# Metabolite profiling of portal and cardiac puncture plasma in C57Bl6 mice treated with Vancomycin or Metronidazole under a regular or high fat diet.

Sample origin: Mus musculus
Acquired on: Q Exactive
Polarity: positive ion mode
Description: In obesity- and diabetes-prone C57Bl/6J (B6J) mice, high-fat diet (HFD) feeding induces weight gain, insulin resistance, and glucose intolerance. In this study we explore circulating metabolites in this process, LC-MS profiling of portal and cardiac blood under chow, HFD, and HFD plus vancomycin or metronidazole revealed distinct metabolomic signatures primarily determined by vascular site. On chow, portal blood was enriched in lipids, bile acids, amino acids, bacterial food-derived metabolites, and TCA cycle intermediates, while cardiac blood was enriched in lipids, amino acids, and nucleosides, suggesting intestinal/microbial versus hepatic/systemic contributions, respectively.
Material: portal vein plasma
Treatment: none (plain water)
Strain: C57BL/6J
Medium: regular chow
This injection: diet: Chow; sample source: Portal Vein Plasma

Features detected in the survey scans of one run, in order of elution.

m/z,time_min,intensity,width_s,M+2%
220.062,5.42,8.6e5,7,-
617.429,5.43,3.1e5,8,-
726.503,5.43,2.2e5,6,-
219.009,5.44,4.5e5,5,-
223.964,5.44,2.6e5,5,-
120.011,5.44,3.0e5,5,-
74.096,5.45,2.6e6,4,-
80.024,5.45,1.8e6,4,-
183.112,5.45,5.5e5,4,-
186.061,5.45,3.9e5,6,-
122.096,5.45,3.5e5,65,-
203.034,5.45,2.8e5,5,-
226.109,5.45,2.1e5,5,-
708.141,5.45,9.9e5,4,-
181.052,5.46,4.6e5,6,-
465.166,5.46,3.2e5,3,46
260.051,5.46,2.3e5,4,-
205.067,5.47,2.3e6,9,-
248.062,5.47,5.2e5,3,-
617.931,5.47,2.2e5,8,-
710.139,5.47,1.9e5,4,-
155.053,5.47,1.2e6,3,-
216.084,5.47,8.2e5,74,-
697.483,5.47,2.8e5,7,-
112.050,5.47,2.1e5,6,-
141.003,5.48,1.2e6,6,-
312.128,5.48,2.5e5,5,-
226.081,5.48,1.3e6,5,-
222.096,5.48,9.9e5,13,-
133.071,5.48,2.3e5,3,-
588.409,5.48,2.1e5,9,-
140.106,5.49,2.7e5,11,-
140.999,5.49,4.0e5,45,-
774.536,5.50,1.5e6,3,-
80.020,5.50,5.6e5,22,-
668.463,5.50,2.6e5,8,-
772.520,5.50,2.1e5,3,-
125.070,5.51,1.1e6,5,-
762.536,5.51,2.9e5,3,-
752.551,5.52,1.9e6,3,-
524.371,5.52,2.4e5,6,-
367.235,5.52,2.0e5,5,-
204.085,5.53,1.5e6,13,-
203.052,5.53,3.8e5,1,-
138.054,5.53,2.0e5,13,-
327.199,5.53,6.9e5,5,-
372.256,5.53,4.3e5,5,-
215.092,5.54,1.8e6,77,-
734.505,5.54,2.4e5,3,-
549.413,5.54,2.3e5,3,-
788.514,5.54,2.3e5,4,-
792.546,5.54,2.9e6,3,15
790.531,5.54,2.7e6,3,-
214.084,5.54,2.2e5,6,-
349.180,5.54,2.2e5,5,-
724.521,5.55,1.4e6,3,-
387.355,5.55,2.2e5,4,-
778.567,5.56,2.9e6,3,-
136.061,5.56,1.2e6,3,-
722.506,5.56,3.3e5,3,-
428.246,5.56,2.8e5,9,-
446.293,5.56,2.3e5,5,-
360.336,5.56,1.2e6,4,34
388.391,5.56,5.4e5,3,-
81.016,5.57,2.6e6,8,-
639.442,5.57,2.6e5,7,-
385.086,5.57,2.2e6,4,10
782.598,5.57,6.0e5,5,-
267.153,5.57,5.9e5,6,-
186.075,5.58,4.0e5,12,-
84.945,5.58,3.4e5,3,-
505.024,5.58,2.4e5,5,-
84.943,5.58,2.3e5,3,-
762.499,5.58,3.4e5,4,-
754.567,5.59,1.3e6,4,-
139.042,5.59,1.8e5,6,-
750.536,5.59,2.3e6,3,-
780.581,5.59,6.4e5,9,-
728.552,5.60,7.2e5,3,-
736.520,5.61,2.1e5,3,-
474.203,5.61,1.9e5,4,-
770.557,5.61,6.0e5,6,-
342.370,5.61,2.6e5,3,-
726.537,5.61,6.1e5,3,-
100.075,5.61,2.3e5,68,-
738.500,5.62,7.1e5,3,-
539.381,5.62,2.0e5,5,-
719.495,5.62,1.9e5,6,-
74.096,5.62,2.3e6,9,-
700.521,5.62,8.4e5,3,-
164.073,5.62,2.8e5,4,-
756.580,5.62,2.4e5,6,-
276.068,5.63,3.9e5,4,-
307.163,5.63,1.9e5,3,-
758.597,5.64,6.8e5,3,-
745.491,5.64,2.9e5,3,-
366.289,5.64,6.2e5,4,29
690.474,5.64,2.2e5,7,-
185.127,5.65,4.4e5,5,-
209.101,5.65,2.2e5,9,-
